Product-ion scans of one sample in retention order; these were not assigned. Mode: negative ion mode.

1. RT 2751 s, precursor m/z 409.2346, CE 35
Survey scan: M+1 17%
153.037 100
171.110 6

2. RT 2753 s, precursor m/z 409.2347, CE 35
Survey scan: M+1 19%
153.008 100
171.094 5

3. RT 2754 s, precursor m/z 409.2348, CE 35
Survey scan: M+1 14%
152.985 100
171.051 6
391.317 3

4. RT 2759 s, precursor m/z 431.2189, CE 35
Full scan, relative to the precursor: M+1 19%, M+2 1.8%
152.998 100
171.020 7

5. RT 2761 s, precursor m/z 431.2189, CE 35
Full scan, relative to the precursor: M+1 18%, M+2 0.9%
152.955 100
171.048 9

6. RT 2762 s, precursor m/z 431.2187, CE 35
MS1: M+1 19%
152.986 100
171.057 9

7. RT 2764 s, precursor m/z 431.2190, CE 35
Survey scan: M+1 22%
152.966 100
171.063 8

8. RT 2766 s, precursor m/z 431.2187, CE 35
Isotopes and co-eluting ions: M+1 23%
152.952 100
171.003 8

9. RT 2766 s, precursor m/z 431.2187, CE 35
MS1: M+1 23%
153.000 100
154.055 16
171.078 8

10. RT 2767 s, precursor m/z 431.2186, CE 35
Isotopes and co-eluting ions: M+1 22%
152.978 100
171.056 7

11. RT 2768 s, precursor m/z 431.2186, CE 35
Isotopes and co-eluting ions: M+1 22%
152.966 100
154.037 17
171.028 7

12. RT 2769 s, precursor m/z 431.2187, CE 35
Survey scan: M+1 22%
152.988 100
171.014 8

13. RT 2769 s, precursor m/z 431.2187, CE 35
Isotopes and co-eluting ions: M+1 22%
152.990 100
153.960 18
171.003 8

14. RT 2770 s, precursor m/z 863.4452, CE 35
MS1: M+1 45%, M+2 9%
431.169 100
511.200 7

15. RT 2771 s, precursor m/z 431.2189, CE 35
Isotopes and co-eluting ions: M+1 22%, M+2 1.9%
152.980 100
171.077 8

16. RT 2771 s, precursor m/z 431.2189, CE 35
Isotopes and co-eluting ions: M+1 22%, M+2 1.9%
152.988 100
153.982 18
171.044 8

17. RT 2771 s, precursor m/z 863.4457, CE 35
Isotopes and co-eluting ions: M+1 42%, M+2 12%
431.105 100
511.106 8

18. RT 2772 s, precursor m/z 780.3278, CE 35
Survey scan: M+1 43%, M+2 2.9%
431.155 100
348.187 10
693.911 7
763.238 4

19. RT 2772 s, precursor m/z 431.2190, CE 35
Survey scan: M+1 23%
152.994 100
171.018 9

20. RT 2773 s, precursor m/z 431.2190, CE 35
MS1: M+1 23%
152.994 100
153.984 16
170.994 8

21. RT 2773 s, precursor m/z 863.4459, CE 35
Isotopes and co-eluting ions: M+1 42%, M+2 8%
431.186 100
511.218 8

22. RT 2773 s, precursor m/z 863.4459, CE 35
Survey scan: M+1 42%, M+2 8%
431.155 100
432.223 79
511.163 10
512.266 5

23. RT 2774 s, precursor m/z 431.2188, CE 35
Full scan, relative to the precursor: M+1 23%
152.956 100
171.002 8

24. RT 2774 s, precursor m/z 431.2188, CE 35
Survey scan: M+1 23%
152.961 100
154.018 15
171.046 7

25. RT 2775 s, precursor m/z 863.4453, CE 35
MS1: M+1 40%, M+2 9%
431.232 100
511.187 6

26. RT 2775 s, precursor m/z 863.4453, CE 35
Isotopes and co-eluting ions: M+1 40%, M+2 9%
431.175 100
432.280 94
512.168 8
511.006 5

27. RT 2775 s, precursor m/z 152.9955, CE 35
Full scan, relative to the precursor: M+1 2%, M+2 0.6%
78.904 100
97.010 45

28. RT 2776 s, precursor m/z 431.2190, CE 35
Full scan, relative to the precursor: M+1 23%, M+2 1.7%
152.988 100
171.011 8

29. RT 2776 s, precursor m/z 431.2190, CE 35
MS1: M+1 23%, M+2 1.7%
152.968 100
154.071 18
170.961 10

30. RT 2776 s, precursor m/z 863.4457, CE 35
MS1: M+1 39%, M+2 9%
431.135 100
511.104 8

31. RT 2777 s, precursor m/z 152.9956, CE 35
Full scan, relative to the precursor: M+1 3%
78.918 100
96.979 46

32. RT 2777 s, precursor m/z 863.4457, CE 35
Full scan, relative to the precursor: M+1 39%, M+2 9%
432.262 100
431.119 86
511.185 6
512.252 5

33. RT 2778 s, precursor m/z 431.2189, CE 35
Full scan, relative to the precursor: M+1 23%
152.982 100
171.073 9

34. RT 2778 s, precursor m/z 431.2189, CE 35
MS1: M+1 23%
152.936 100
153.993 19
171.061 7

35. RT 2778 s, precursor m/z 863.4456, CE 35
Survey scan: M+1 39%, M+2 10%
431.163 100
511.124 7

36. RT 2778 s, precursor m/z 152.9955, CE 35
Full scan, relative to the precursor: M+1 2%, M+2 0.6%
78.930 100
96.988 47

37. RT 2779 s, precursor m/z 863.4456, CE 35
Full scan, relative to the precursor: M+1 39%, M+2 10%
431.152 100
432.159 81
512.201 10
511.184 8

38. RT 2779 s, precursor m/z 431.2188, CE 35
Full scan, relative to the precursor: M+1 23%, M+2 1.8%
152.981 100
171.024 8

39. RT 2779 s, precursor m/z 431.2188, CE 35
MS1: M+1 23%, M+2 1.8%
152.941 100
153.996 19
171.116 7

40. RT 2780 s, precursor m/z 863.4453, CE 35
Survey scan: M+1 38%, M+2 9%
431.175 100
511.083 8

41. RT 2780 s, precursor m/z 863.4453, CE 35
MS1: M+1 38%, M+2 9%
432.116 100
431.131 95
512.178 6
511.185 6

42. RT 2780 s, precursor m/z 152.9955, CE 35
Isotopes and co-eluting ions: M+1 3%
78.900 100
96.995 43

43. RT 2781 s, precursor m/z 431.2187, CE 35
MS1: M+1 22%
152.964 100
171.041 8

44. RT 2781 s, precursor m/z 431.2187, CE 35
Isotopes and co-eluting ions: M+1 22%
152.989 100
154.045 18
170.995 7

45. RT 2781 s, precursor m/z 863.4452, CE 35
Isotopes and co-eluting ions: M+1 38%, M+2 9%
431.126 100
511.171 8

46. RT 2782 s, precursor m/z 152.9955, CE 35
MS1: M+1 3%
78.924 100
96.927 43

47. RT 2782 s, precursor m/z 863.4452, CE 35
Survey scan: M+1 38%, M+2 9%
432.244 100
431.150 93
512.210 9
511.081 6

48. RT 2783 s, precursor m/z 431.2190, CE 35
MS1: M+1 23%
152.945 100
171.025 8

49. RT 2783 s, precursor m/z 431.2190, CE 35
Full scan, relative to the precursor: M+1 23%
152.950 100
154.054 19
171.013 7

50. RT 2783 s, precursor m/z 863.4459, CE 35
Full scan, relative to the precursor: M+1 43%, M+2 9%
431.182 100
511.037 7

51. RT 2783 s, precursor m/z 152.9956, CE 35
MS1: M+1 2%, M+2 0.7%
78.897 100
96.993 47

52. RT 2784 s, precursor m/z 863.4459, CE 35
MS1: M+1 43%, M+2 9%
431.212 100
432.297 87
511.060 8
512.175 7

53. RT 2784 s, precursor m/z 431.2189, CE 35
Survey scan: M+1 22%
152.997 100
171.096 8

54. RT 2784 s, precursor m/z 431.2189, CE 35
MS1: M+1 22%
152.937 100
154.046 14
171.080 8

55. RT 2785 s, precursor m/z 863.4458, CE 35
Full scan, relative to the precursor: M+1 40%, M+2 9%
431.219 100
511.162 7

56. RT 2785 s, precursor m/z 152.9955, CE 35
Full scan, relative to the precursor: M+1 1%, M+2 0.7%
78.935 100
96.994 48

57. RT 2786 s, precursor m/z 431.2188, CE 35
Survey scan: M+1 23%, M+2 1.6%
152.992 100
170.994 10

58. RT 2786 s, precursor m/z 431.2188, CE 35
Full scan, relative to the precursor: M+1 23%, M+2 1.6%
152.985 100
154.030 11
171.043 8

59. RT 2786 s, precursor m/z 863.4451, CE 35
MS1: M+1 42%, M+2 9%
431.116 100
511.128 5

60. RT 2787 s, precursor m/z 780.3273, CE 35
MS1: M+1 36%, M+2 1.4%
431.282 100
591.672 10
649.202 7
764.039 7
450.002 6
255.258 5
282.170 5

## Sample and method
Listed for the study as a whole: Jatropha curcas, blank sample
Mass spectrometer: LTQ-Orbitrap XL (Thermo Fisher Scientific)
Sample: tissue: fruit; isolate: KDRI2022_SE15_JC0002; organism: Jatropha curcas; dev stage: stage 2
Dataset: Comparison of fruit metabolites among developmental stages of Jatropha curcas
